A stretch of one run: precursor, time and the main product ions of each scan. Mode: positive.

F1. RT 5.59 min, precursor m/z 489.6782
m/z	Intensity
268.0968	26.2
269.0997	8.1
305.0824	21.1
314.0851	18.2
319.0961	36.7
328.1023	35.9
333.1121	100.0
334.1143	9.3
342.1173	70.8
489.6800	13.4

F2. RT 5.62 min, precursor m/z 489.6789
m/z	Intensity
268.0984	18.1
305.0834	10.6
314.0856	8.7
319.0971	30.6
328.1025	26.1
333.1124	100.0
334.1151	8.6
342.1176	54.8
370.0982	7.8
489.6786	11.9

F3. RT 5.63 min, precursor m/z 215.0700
m/z	Intensity
71.0503	18.2
98.9769	14.4
123.0819	18.2
135.0111	15.1
142.9500	34.0
143.9967	16.8
163.0709	16.1
170.0583	16.1
184.1139	79.6
212.1069	100.0

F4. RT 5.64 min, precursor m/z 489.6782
m/z	Intensity
268.0972	36.2
305.0813	20.1
314.0867	15.2
319.0968	35.2
328.1010	35.7
333.1115	100.0
334.1153	9.8
342.1170	66.7
343.1211	8.4
489.6786	14.2

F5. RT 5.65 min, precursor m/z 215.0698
m/z	Intensity
84.9963	19.9
97.9898	12.1
115.0607	13.7
118.9469	11.6
133.9332	12.4
142.9541	17.1
145.0846	12.7
162.1236	14.2
184.1129	100.0
212.1083	94.6

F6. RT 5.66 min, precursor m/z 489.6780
m/z	Intensity
268.0965	41.5
280.0638	9.2
305.0804	19.6
314.0867	17.9
319.0971	40.0
328.1010	39.0
333.1118	100.0
342.1175	59.9
343.1200	10.0
489.6800	13.9

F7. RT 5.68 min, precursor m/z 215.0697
m/z	Intensity
73.0734	33.9
98.1062	25.9
120.9121	26.5
131.0855	26.5
132.9574	43.9
133.9305	37.6
162.0918	27.5
180.0845	31.2
184.1138	88.9
212.1071	100.0

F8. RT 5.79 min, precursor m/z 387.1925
m/z	Intensity
124.9996	14.7
144.9843	4.2
175.0166	15.2
184.0731	100.0
185.0738	7.8
275.0685	6.2
331.1324	12.0

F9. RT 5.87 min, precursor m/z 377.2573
m/z	Intensity
86.0972	13.2
98.0984	5.3
104.0722	11.1
125.0013	21.7
125.0302	5.4
155.1052	5.1
184.0730	100.0
185.0755	12.9
195.1106	5.3
338.1357	5.6

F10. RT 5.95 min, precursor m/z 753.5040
m/z	Intensity
184.0729	100.0
185.0775	5.6
694.4303	9.5
753.5035	35.4

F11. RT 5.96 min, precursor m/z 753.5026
m/z	Intensity
184.0727	100.0
185.0762	9.4
694.4309	7.8
753.5019	37.9

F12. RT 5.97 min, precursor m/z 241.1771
m/z	Intensity
98.9757	100.0
116.9862	13.1
140.0025	7.5
156.8893	4.1
158.9948	14.2

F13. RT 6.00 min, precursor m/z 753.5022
m/z	Intensity
184.0727	100.0
570.4376	5.2
694.4271	12.7
753.5026	38.1

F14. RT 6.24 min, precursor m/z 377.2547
m/z	Intensity
86.0975	5.8
124.9997	10.5
184.0729	100.0
185.0759	4.6
317.1412	11.8
335.1516	5.1

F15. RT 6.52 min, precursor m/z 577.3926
m/z	Intensity
102.0910	6.2
104.1089	4.5
126.0690	3.7
184.0737	23.7
268.0010	5.6
289.1284	3.5
313.1625	4.8
322.0173	9.6
507.2393	3.8
577.3909	100.0

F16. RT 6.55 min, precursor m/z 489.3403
m/z	Intensity
95.0616	2.5
136.0592	4.1
159.0770	2.4
184.0724	11.7
254.9433	2.4
376.0500	2.4
377.1267	3.7
433.2368	3.0
478.4590	4.1
489.3406	100.0

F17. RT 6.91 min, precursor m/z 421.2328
m/z	Intensity
146.9814	55.1
147.9967	9.9
167.0636	8.6
184.0736	30.5
185.0771	8.2
203.0458	12.7
221.0562	37.7
321.1429	54.8
322.1480	13.7
421.2333	100.0

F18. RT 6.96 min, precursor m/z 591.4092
m/z	Intensity
125.1004	4.5
141.0925	3.9
184.0723	69.7
197.0755	4.1
293.1713	3.7
301.9112	5.1
478.3335	4.9
527.7877	3.4
589.4542	3.8
591.4074	100.0

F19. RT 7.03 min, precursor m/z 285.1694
m/z	Intensity
104.9817	8.7
118.9985	10.5
121.0133	100.0
122.0163	14.6
122.9934	8.1
123.0130	4.3
137.0088	42.9
138.0076	5.1
152.0560	5.1
203.0912	16.1

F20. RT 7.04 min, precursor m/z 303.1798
m/z	Intensity
118.9953	4.8
121.0134	100.0
122.0145	7.5
137.0088	33.0
153.0035	6.5
203.0917	19.6
285.1693	5.7

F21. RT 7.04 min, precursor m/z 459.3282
m/z	Intensity
122.0834	2.3
160.9947	2.0
166.1286	2.0
184.0725	12.5
322.1582	2.1
341.1274	4.1
377.1465	2.2
432.1913	1.9
457.2472	2.3
459.3299	100.0

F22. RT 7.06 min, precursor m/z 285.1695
m/z	Intensity
118.9980	9.7
121.0145	100.0
123.0110	9.4
137.0103	47.9
138.0108	8.4
138.9909	6.9
139.0076	8.9
152.0536	6.6
153.0025	12.5
164.9945	6.6

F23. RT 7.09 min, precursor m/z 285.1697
m/z	Intensity
118.9958	13.2
120.0807	8.2
121.0129	100.0
137.0088	43.9
153.0050	9.6
203.0915	8.4
204.0912	7.4
240.2318	8.2
247.1606	7.6
283.1526	5.2

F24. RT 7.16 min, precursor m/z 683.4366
m/z	Intensity
136.0759	2.5
160.1031	2.1
163.1092	1.8
184.0730	41.3
296.9436	1.9
482.3152	2.0
488.2591	1.9
503.3065	2.2
604.1399	2.0
683.4343	100.0

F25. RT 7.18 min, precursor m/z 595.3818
m/z	Intensity
81.0695	1.4
184.0730	19.8
185.0798	1.8
283.2289	1.9
336.1228	2.0
478.3234	1.5
595.3807	100.0

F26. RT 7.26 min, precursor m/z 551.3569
m/z	Intensity
124.0429	1.7
184.0743	19.6
186.0861	2.6
283.9984	2.9
419.2326	2.2
465.2514	2.2
478.3266	2.3
524.3678	2.2
549.3286	2.1
551.3556	100.0

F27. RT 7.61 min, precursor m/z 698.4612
m/z	Intensity
184.0729	100.0
185.0766	10.1
537.3436	5.1
664.4568	14.2
665.4651	6.7

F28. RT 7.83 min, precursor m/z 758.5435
m/z	Intensity
104.0704	30.6
123.0795	5.1
124.9994	5.2
155.1874	5.9
184.0729	100.0
185.0772	8.3
489.3548	9.2
570.4272	4.6
756.5271	5.4
758.5434	76.8

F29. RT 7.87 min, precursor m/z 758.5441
m/z	Intensity
104.0711	28.3
184.0738	100.0
185.0772	4.8
617.5206	6.0
740.5353	4.6
756.5521	5.3
758.5391	76.4

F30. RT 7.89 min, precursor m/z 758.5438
m/z	Intensity
104.0708	44.0
125.0938	4.1
149.0480	4.3
184.0741	100.0
185.0778	5.7
601.5269	9.4
617.5485	4.0
756.5553	5.1
758.5398	84.2

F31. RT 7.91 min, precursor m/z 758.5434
m/z	Intensity
104.0718	12.1
184.0728	100.0
185.0775	6.4
186.0782	4.2
467.3720	4.8
758.5394	49.1

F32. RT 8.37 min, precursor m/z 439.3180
m/z	Intensity
86.0979	7.4
125.0006	13.2
184.0733	100.0
185.0765	10.5
222.1513	5.1
228.1953	7.8
240.1572	7.6
368.2502	4.8

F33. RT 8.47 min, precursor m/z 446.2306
m/z	Intensity
118.0879	3.1
125.0073	4.3
164.0404	3.2
181.0493	4.0
307.0819	3.3
320.0928	5.2
335.1141	14.4
336.1152	3.6
418.2031	7.1
446.2300	100.0

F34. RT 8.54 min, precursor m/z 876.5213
m/z	Intensity
86.0960	5.5
146.9830	7.6
184.0729	100.0
304.0918	5.5
313.2732	7.3
388.1858	6.7
505.3511	11.0
506.3584	6.0
613.3500	6.7
629.3422	6.4

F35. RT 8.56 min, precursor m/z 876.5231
m/z	Intensity
146.9825	9.4
184.0725	100.0
185.0775	8.6
304.0908	7.3
388.1837	8.5
489.3541	8.2
500.3116	5.7
505.3516	10.4
573.4897	5.2
629.3403	7.5

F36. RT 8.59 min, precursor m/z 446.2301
m/z	Intensity
112.0463	4.1
184.0762	10.1
184.1318	4.3
307.0847	6.6
308.1001	8.7
320.0910	5.8
334.1061	5.8
335.1102	36.9
336.1140	5.4
446.2309	100.0

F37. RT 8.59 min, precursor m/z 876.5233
m/z	Intensity
146.9828	12.7
184.0728	100.0
185.0760	6.6
304.0902	5.6
313.2751	5.1
388.1863	5.4
489.3541	6.8
505.3526	11.7
613.3521	5.8
629.3481	6.9

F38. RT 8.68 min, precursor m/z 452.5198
m/z	Intensity
142.0816	2.5
161.0811	2.3
184.0745	12.0
184.2043	9.1
209.0797	4.1
251.0432	4.2
264.1240	2.3
312.3615	10.0
438.3830	2.4
452.5193	100.0

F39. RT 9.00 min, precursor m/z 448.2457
m/z	Intensity
90.0561	7.6
133.1023	6.6
141.0906	7.5
145.0985	9.2
171.1042	7.1
205.0843	7.3
230.1371	7.3
270.2303	7.6
420.2110	10.2
448.2434	100.0

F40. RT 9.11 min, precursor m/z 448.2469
m/z	Intensity
85.1095	4.0
99.0442	2.4
124.9966	3.7
126.0621	2.4
136.0614	2.2
179.1065	2.9
184.0770	6.1
190.0968	2.3
194.0853	2.2
448.2454	100.0

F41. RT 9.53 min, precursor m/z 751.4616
m/z	Intensity
184.0735	100.0
240.0592	18.3
309.1272	20.4
368.1472	14.9
381.1561	14.8
421.2216	19.8
437.2134	19.2
593.3302	50.0
609.3292	24.6
610.3274	18.5

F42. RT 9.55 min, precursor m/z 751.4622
m/z	Intensity
184.0746	100.0
240.0596	17.7
309.1314	14.6
324.1531	16.2
368.1456	16.9
381.1509	15.3
393.2244	25.6
421.2229	27.0
593.3350	23.3
609.3246	29.8

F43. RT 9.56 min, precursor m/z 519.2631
m/z	Intensity
119.0874	3.7
122.0816	4.4
131.1284	5.4
230.1512	3.8
237.1125	4.2
271.1151	9.5
386.1772	4.0
387.1829	4.2
517.3459	6.3
519.2620	100.0

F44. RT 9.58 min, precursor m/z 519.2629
m/z	Intensity
85.1007	4.8
98.9831	4.4
123.0401	3.9
142.1022	3.8
184.0726	9.9
238.1449	3.8
260.1654	4.3
389.2206	4.2
461.2087	3.8
519.2601	100.0

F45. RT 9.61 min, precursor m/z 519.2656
m/z	Intensity
139.0746	3.2
165.1722	3.2
184.0750	5.1
197.0812	3.6
209.0852	3.6
298.3480	4.1
329.1557	3.8
429.2963	3.4
517.3629	6.4
519.2618	100.0

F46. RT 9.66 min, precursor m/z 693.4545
m/z	Intensity
125.0955	2.2
171.1043	3.7
184.0752	3.7
211.0945	4.2
437.2152	6.4
438.2199	3.3
483.3672	4.0
505.3523	10.3
506.3542	2.5
693.4554	100.0

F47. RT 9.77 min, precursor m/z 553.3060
m/z	Intensity
252.2670	6.9
264.2689	16.1
265.2725	10.0
284.0926	5.2
307.1104	7.6
363.1685	4.7
550.6288	5.8
551.3900	16.8
551.6305	19.5
553.3055	100.0

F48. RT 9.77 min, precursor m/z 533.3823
m/z	Intensity
195.1015	9.7
251.0462	10.2
307.1131	13.7
363.1733	39.7
377.1877	18.3
378.1907	8.2
419.2324	8.7
495.3016	10.0
531.2545	14.5
533.3813	100.0

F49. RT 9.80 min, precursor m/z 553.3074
m/z	Intensity
252.2677	4.5
264.2669	14.7
307.1093	4.3
363.1779	5.7
391.2879	3.4
419.2363	6.9
473.3452	3.5
551.3967	7.3
551.6309	28.9
553.3048	100.0

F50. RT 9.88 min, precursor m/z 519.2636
m/z	Intensity
144.0626	2.1
171.1335	2.1
241.1004	2.1
264.1328	3.5
267.2038	2.2
420.2373	2.1
480.2712	2.1
517.2827	3.7
517.3857	4.3
519.2620	100.0

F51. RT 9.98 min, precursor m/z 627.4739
m/z	Intensity
102.0553	6.4
233.1908	8.0
308.2579	100.0
309.2636	24.0
377.2801	36.8
378.2843	11.6
525.8965	17.2
526.9019	8.1
527.9008	5.1
627.4725	32.8

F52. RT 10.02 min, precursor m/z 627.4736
m/z	Intensity
233.1903	24.3
308.2602	100.0
309.2635	30.2
377.2804	44.0
378.2849	16.0
525.8964	38.1
526.9001	15.0
527.8969	6.9
543.9042	12.7
627.4750	29.8

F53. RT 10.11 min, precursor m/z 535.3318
m/z	Intensity
251.0458	20.7
282.2781	28.5
299.3032	9.5
307.1086	41.7
363.1714	100.0
364.1752	20.7
419.2323	30.5
420.2383	16.5
497.2801	44.2
498.2861	8.4

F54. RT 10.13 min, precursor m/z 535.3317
m/z	Intensity
251.0491	14.2
282.2800	26.3
307.1086	56.3
363.1723	100.0
364.1766	24.2
419.2330	30.2
420.2369	13.1
475.2986	12.4
497.2793	62.2
498.2855	15.1

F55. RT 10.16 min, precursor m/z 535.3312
m/z	Intensity
251.0477	12.8
282.2811	19.1
307.1106	38.7
308.1139	9.4
363.1715	100.0
364.1762	25.5
419.2362	31.5
420.2391	11.4
475.2985	12.1
497.2802	40.3

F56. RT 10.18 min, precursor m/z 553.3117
m/z	Intensity
251.0475	16.2
252.0517	9.8
264.2679	27.0
307.1091	46.8
308.1137	8.5
363.1726	100.0
364.1763	24.8
419.2372	24.3
420.2366	10.4
551.6360	23.8

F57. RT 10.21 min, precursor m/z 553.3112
m/z	Intensity
251.0499	14.2
264.2690	12.8
282.2774	14.1
307.1093	48.8
363.1728	100.0
364.1761	12.7
419.2341	38.7
420.2400	14.2
475.2968	21.3
551.6362	26.9

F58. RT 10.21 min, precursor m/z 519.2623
m/z	Intensity
307.1065	16.5
308.1126	5.0
363.1767	13.7
364.1754	24.7
365.1814	7.4
399.2792	4.4
517.2717	4.4
517.3138	5.6
517.3984	4.4
519.2623	100.0

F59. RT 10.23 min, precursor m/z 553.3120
m/z	Intensity
251.0448	28.0
264.2692	33.3
307.1102	76.7
308.1112	9.6
363.1724	100.0
364.1757	34.1
419.2343	48.8
420.2359	12.1
475.2972	13.6
551.6356	25.1

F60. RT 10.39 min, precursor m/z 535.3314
m/z	Intensity
251.0440	28.6
282.2809	22.3
283.2805	11.0
299.3049	10.9
307.1101	49.3
308.1129	13.2
363.1709	100.0
364.1761	19.4
419.2353	35.4
497.2817	33.5

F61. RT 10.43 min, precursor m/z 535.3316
m/z	Intensity
251.0466	31.3
282.2810	37.0
299.3129	10.6
307.1088	62.1
308.1148	11.2
363.1718	100.0
364.1744	32.7
419.2381	49.6
476.3071	12.9
497.2778	44.8

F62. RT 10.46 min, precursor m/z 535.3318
m/z	Intensity
251.0478	14.6
282.2768	24.6
299.3076	10.4
307.1113	47.0
363.1733	100.0
364.1768	35.4
419.2367	17.4
420.2444	10.7
497.2773	19.1
533.4207	6.8

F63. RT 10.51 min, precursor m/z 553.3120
m/z	Intensity
307.1106	65.5
308.1132	13.7
363.1735	100.0
364.1808	17.3
365.1832	7.8
419.2361	33.2
420.2409	15.0
475.2983	7.1
550.6245	9.0
551.6409	10.2

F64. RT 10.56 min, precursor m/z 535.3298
m/z	Intensity
251.0467	16.0
281.2951	6.8
282.2776	22.9
299.3067	12.5
307.1082	40.5
363.1728	100.0
364.1767	14.8
365.1816	8.0
419.2357	21.9
497.2782	40.8

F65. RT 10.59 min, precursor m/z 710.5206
m/z	Intensity
124.1112	5.4
230.1966	5.2
240.1561	19.8
241.1663	5.1
398.2475	8.4
399.2764	5.7
407.1591	8.1
467.3809	5.1
473.2960	5.3
710.5226	100.0

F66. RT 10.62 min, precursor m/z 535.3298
m/z	Intensity
281.2948	18.2
282.2803	61.3
299.3031	20.3
307.1095	65.2
363.1729	100.0
364.1734	17.3
419.2352	24.7
420.2370	22.2
475.2962	17.8
497.2811	30.9

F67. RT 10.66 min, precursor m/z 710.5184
m/z	Intensity
140.1053	4.8
152.1068	5.9
154.1255	8.1
155.1196	4.3
227.1457	5.4
240.1594	4.5
453.3574	6.2
454.2730	5.1
472.2839	4.7
710.5208	100.0

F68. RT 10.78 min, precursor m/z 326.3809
m/z	Intensity
85.1008	25.8
101.0596	24.2
186.2241	100.0
193.0820	26.8
198.0862	19.7

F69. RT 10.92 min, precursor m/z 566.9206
m/z	Intensity
264.2686	100.0
281.2921	15.6
282.2786	77.3
283.2827	23.6
299.3042	23.3
309.3253	9.4
310.3099	65.6
327.3365	8.6
328.3401	10.1
549.5421	9.7

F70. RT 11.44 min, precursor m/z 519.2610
m/z	Intensity
100.1137	5.1
182.0866	4.3
223.0986	4.8
243.0940	4.4
261.1438	5.7
381.3654	4.2
430.3172	5.8
459.3440	4.3
517.3796	7.4
519.2615	100.0

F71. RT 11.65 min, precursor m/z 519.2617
m/z	Intensity
137.0537	9.4
159.1347	7.8
197.0807	5.6
197.1109	6.4
259.1002	5.3
269.1654	6.9
363.1726	5.6
516.7864	7.4
517.3472	8.6
519.2620	100.0

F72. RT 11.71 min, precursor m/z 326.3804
m/z	Intensity
143.0700	3.1
184.2062	5.3
186.2226	12.2
187.2249	4.5
209.0786	3.2
255.1215	3.2
267.1183	3.2
282.2818	4.3
310.3077	2.7
326.3787	100.0

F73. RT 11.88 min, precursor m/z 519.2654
m/z	Intensity
109.0257	5.2
121.0297	5.7
177.0889	6.0
213.1108	5.2
239.0875	5.4
292.1964	6.1
327.1877	6.4
460.3539	5.5
517.3773	7.8
519.2637	100.0

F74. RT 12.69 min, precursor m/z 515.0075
m/z	Intensity
104.9925	49.3
186.9948	100.0
187.9984	4.9
268.9982	45.4

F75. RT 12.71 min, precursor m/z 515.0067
m/z	Intensity
104.9923	54.8
186.9944	100.0
187.9977	4.5
268.9975	47.9

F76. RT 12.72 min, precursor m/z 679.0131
m/z	Intensity
104.9928	10.6
186.9940	49.8
268.9970	100.0
270.0017	6.3
350.9995	5.6
433.0049	13.0

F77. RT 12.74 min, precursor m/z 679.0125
m/z	Intensity
104.9921	12.4
186.9945	44.5
268.9977	100.0
270.0014	7.0
351.0002	4.0
433.0031	13.1

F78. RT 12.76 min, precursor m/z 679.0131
m/z	Intensity
104.9927	15.3
186.9951	52.3
268.9976	100.0
270.0019	5.9
351.0007	6.1
433.0015	7.8

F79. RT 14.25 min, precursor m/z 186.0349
m/z	Intensity
62.9833	14.4
101.0180	55.2
102.9966	62.7
104.9937	50.4
121.0074	32.9
123.0038	19.6
133.0010	36.6
145.0070	100.0
146.0188	38.7
163.0197	30.5

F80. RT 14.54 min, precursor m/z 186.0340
m/z	Intensity
60.9884	13.5
101.0165	21.3
102.9981	55.4
104.9927	35.7
121.0086	17.2
132.9983	15.7
145.0080	100.0
146.0204	18.8
163.0167	21.3
163.0326	11.2

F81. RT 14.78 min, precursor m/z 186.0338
m/z	Intensity
101.0175	52.8
102.9971	83.2
104.9935	17.0
119.0263	8.6
121.0086	39.5
125.0319	10.3
132.9989	19.4
145.0080	100.0
146.0197	15.6
163.0166	29.8

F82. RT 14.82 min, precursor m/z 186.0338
m/z	Intensity
101.0175	20.0
102.9972	32.8
104.9927	13.9
119.0296	13.3
121.0083	34.8
131.0021	13.9
145.0085	100.0
146.0097	16.8
163.0194	31.8
164.0225	14.2

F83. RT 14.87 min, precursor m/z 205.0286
m/z	Intensity
91.9349	8.7
101.0176	21.4
102.9693	5.2
102.9967	42.2
122.9669	5.7
123.0052	6.8
132.9992	6.0
145.0078	100.0
146.0183	11.2
163.0161	29.2

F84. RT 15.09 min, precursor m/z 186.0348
m/z	Intensity
101.0180	53.5
102.0226	6.1
102.9972	44.6
121.0086	23.1
133.0011	6.9
141.0124	7.3
144.0228	6.9
145.0080	100.0
146.0195	12.5
163.0192	33.9

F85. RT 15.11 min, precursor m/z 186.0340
m/z	Intensity
101.0187	49.3
102.9969	100.0
104.9973	8.0
119.0343	8.5
121.0087	42.4
123.0024	15.6
136.9906	7.1
144.0227	9.8
145.0066	85.7
163.0168	17.8

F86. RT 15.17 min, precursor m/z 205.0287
m/z	Intensity
101.0177	21.0
102.9683	15.4
102.9972	10.5
104.9921	11.0
125.9721	4.5
131.0023	4.7
145.0066	100.0
145.0316	7.9
146.0163	12.9
163.0174	38.7

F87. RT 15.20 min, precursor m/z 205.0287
m/z	Intensity
84.9993	6.9
101.0200	20.2
102.9709	8.5
102.9967	19.2
104.9925	9.1
121.0071	16.4
131.0040	6.3
145.0075	100.0
146.0181	6.7
163.0164	27.1

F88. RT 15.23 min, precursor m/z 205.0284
m/z	Intensity
101.0190	20.9
102.9690	17.7
102.9987	21.9
121.0088	17.7
145.0066	100.0
145.1170	5.5
146.0184	8.6
146.0611	5.1
163.0199	28.1
183.0226	5.3

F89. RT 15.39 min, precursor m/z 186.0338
m/z	Intensity
61.0116	7.3
101.0188	55.1
102.9976	59.6
121.0099	18.5
131.0079	8.4
139.0178	9.7
144.0299	11.7
145.0072	100.0
146.0171	13.0
163.0203	17.0

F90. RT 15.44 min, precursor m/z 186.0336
m/z	Intensity
60.9869	9.2
101.0191	33.7
102.9978	42.2
104.9930	17.5
119.0268	11.3
121.0080	25.0
145.0076	100.0
146.0131	7.2
163.0190	24.0
164.0212	12.8

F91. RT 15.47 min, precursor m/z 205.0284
m/z	Intensity
101.0170	11.2
102.9686	10.2
102.9983	11.2
119.9758	7.9
121.0099	7.2
121.9824	6.0
127.9517	6.0
145.0071	100.0
146.0231	6.9
163.0204	10.4

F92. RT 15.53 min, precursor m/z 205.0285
m/z	Intensity
101.0179	19.9
102.9964	14.6
104.9925	9.2
121.0107	8.7
127.9549	7.2
131.0094	9.2
145.0070	100.0
146.0194	9.6
163.0163	30.4
164.0206	10.4

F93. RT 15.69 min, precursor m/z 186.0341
m/z	Intensity
101.0186	68.2
102.9974	100.0
119.0290	11.6
121.0081	24.8
131.0016	14.6
132.9989	9.0
144.0286	10.2
145.0079	55.5
146.0116	9.4
163.0179	43.7

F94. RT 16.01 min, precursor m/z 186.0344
m/z	Intensity
59.0106	9.5
60.9885	9.5
101.0188	40.8
102.9488	6.5
102.9970	100.0
119.0302	12.0
121.0074	35.2
145.0084	64.6
163.0214	10.9
169.9905	9.4

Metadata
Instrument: impact
Sample: medium: Soothill artificial sputum medium; setting: static 24-well plate, 37 C; time: 72 h; run type: medium control
Dataset: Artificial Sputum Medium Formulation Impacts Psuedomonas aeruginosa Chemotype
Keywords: artificial sputum medium, ASM, Biofilm
